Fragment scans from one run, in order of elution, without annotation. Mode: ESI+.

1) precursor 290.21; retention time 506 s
peakList = [(204.091, 2.3), (205.188, 2.6), (216.138, 2.5), (228.156, 3.5), (230.167, 6.0), (231.082, 4.4), (232.072, 4.3), (244.154, 13.6), (245.131, 6.6), (246.098, 14.0), (246.990, 3.2), (254.117, 13.0), (258.229, 3.9), (259.266, 3.2), (260.282, 3.5), (261.186, 7.7), (262.111, 5.4), (263.086, 3.1), (272.078, 100.0), (273.108, 14.7), (275.200, 5.1), (280.725, 3.6)]

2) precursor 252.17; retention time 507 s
peakList = [(137.938, 8.2), (165.995, 31.2), (175.057, 2.1), (178.033, 4.6), (184.057, 1.6), (188.010, 1.0), (191.052, 1.9), (192.159, 5.6), (193.086, 1.8), (194.126, 100.0), (206.119, 5.3), (207.022, 2.2), (208.145, 2.4), (210.147, 1.6), (216.115, 2.6), (217.107, 1.8), (220.161, 2.4), (224.078, 4.5), (233.195, 2.8), (234.128, 95.8), (235.133, 9.0)]

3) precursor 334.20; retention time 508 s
peakList = [(187.953, 7.8), (190.167, 5.7), (205.039, 17.9), (206.008, 4.6), (220.142, 4.0), (234.163, 3.9), (244.076, 5.0), (248.109, 4.5), (260.087, 4.1), (270.196, 5.1), (272.219, 8.6), (274.262, 7.8), (276.329, 5.5), (288.190, 22.2), (289.197, 8.5), (290.200, 17.3), (298.174, 12.3), (299.079, 4.7), (302.123, 5.0), (306.114, 5.6), (316.102, 100.0), (317.094, 27.9)]

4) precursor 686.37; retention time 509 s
peakList = [(461.178, 6.2), (463.694, 9.9), (483.040, 6.5), (521.277, 6.9), (579.895, 6.9), (594.166, 6.3), (596.998, 8.3), (616.383, 6.6), (624.356, 14.4), (640.943, 6.5), (641.487, 7.4), (642.413, 20.5), (650.087, 12.5), (650.976, 20.2), (654.116, 7.1), (658.181, 5.9), (664.478, 6.2), (667.227, 7.2), (668.118, 100.0), (669.099, 46.4), (676.676, 7.4), (677.412, 8.4)]

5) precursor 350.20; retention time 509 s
peakList = [(236.071, 2.1), (262.296, 3.1), (270.136, 5.3), (276.206, 2.2), (287.023, 2.3), (288.181, 16.4), (289.081, 2.3), (290.264, 3.1), (291.168, 3.0), (292.127, 3.1), (304.088, 11.5), (305.171, 3.9), (306.101, 8.9), (307.336, 3.0), (314.039, 6.3), (314.998, 2.6), (318.156, 5.0), (322.269, 3.4), (331.309, 4.3), (332.143, 100.0), (333.087, 21.0), (340.843, 3.4)]

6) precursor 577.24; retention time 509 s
peakList = [(388.379, 3.3), (444.056, 3.2), (479.301, 5.2), (484.071, 3.4), (502.004, 3.5), (506.134, 3.3), (515.260, 8.8), (531.163, 6.8), (532.287, 14.1), (533.277, 21.1), (534.301, 3.8), (539.946, 5.2), (541.053, 21.2), (542.090, 13.5), (545.080, 3.5), (546.252, 5.4), (555.274, 4.2), (558.202, 29.1), (559.184, 100.0), (560.203, 33.2), (561.266, 3.2), (567.886, 9.5)]

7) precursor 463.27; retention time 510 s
peakList = [(344.176, 3.5), (362.163, 18.0), (362.854, 3.0), (383.301, 3.4), (400.309, 2.9), (401.242, 7.0), (402.238, 4.3), (403.131, 4.1), (417.254, 5.3), (418.139, 8.3), (419.154, 13.3), (420.249, 4.8), (427.234, 17.4), (428.109, 3.1), (432.206, 10.1), (432.904, 4.1), (444.179, 12.9), (445.128, 100.0), (446.107, 28.5), (453.667, 6.1), (454.187, 77.4), (454.798, 17.5)]

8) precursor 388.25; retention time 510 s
peakList = [(257.109, 1.3), (261.112, 1.0), (282.153, 1.0), (289.102, 2.3), (299.205, 1.9), (310.273, 1.2), (315.152, 2.1), (326.190, 3.3), (327.202, 2.0), (328.198, 2.8), (329.207, 1.2), (334.332, 1.5), (342.190, 3.6), (343.130, 2.1), (344.215, 10.4), (345.132, 1.5), (352.178, 5.0), (352.977, 3.9), (360.189, 2.6), (370.150, 32.1), (371.136, 100.0), (378.841, 1.0)]

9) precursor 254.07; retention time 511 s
peakList = [(87.959, 7.6), (130.090, 8.4), (144.093, 4.7), (147.991, 40.2), (161.979, 21.7), (166.072, 40.1), (170.029, 8.3), (178.992, 6.6), (180.072, 10.2), (194.059, 12.8), (195.047, 4.4), (207.061, 7.0), (208.177, 15.5), (209.115, 6.3), (210.186, 4.4), (218.127, 11.4), (222.091, 7.2), (225.088, 7.6), (226.067, 5.1), (235.098, 45.0), (236.039, 100.0), (237.005, 11.6)]

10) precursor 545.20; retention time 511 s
peakList = [(354.177, 22.0), (413.344, 4.1), (471.085, 4.1), (481.063, 5.8), (482.255, 6.1), (483.219, 11.3), (484.271, 6.8), (499.181, 9.7), (500.195, 29.2), (501.196, 20.9), (502.214, 5.6), (509.105, 16.7), (510.172, 8.9), (512.138, 4.5), (513.249, 8.5), (517.152, 31.9), (523.404, 4.3), (526.307, 42.1), (527.186, 100.0), (528.232, 46.5), (535.682, 11.0), (536.491, 5.8)]

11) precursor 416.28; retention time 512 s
peakList = [(133.059, 2.4), (177.035, 2.5), (215.993, 9.8), (265.197, 1.3), (283.097, 1.8), (314.286, 1.4), (327.128, 1.2), (336.197, 1.2), (343.183, 1.5), (354.198, 2.2), (355.232, 2.9), (356.143, 2.4), (358.007, 1.2), (370.120, 4.1), (371.188, 100.0), (372.141, 7.1), (373.137, 2.3), (380.169, 3.6), (380.970, 3.9), (384.079, 1.7), (398.105, 33.3), (399.044, 17.7)]

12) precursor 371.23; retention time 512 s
peakList = [(132.976, 39.0), (177.113, 27.4), (221.070, 12.5), (265.055, 11.2), (283.106, 11.7), (298.086, 4.2), (309.120, 7.3), (310.178, 6.4), (311.186, 6.8), (312.144, 6.0), (325.061, 13.5), (326.156, 13.7), (327.045, 26.8), (328.176, 7.8), (334.221, 9.3), (335.092, 13.4), (336.205, 5.9), (343.095, 7.0), (352.236, 39.6), (353.133, 100.0), (354.077, 36.9), (362.332, 6.2)]

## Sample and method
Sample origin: Spheciospongia vesparium
Acquired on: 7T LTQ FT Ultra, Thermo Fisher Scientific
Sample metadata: setting: near-shore hard bottom reef; method: reverse phase LC, positive ESI, FT-ICR; material: seawater dissolved organic matter extract; treatment: exhalent seawater
Title: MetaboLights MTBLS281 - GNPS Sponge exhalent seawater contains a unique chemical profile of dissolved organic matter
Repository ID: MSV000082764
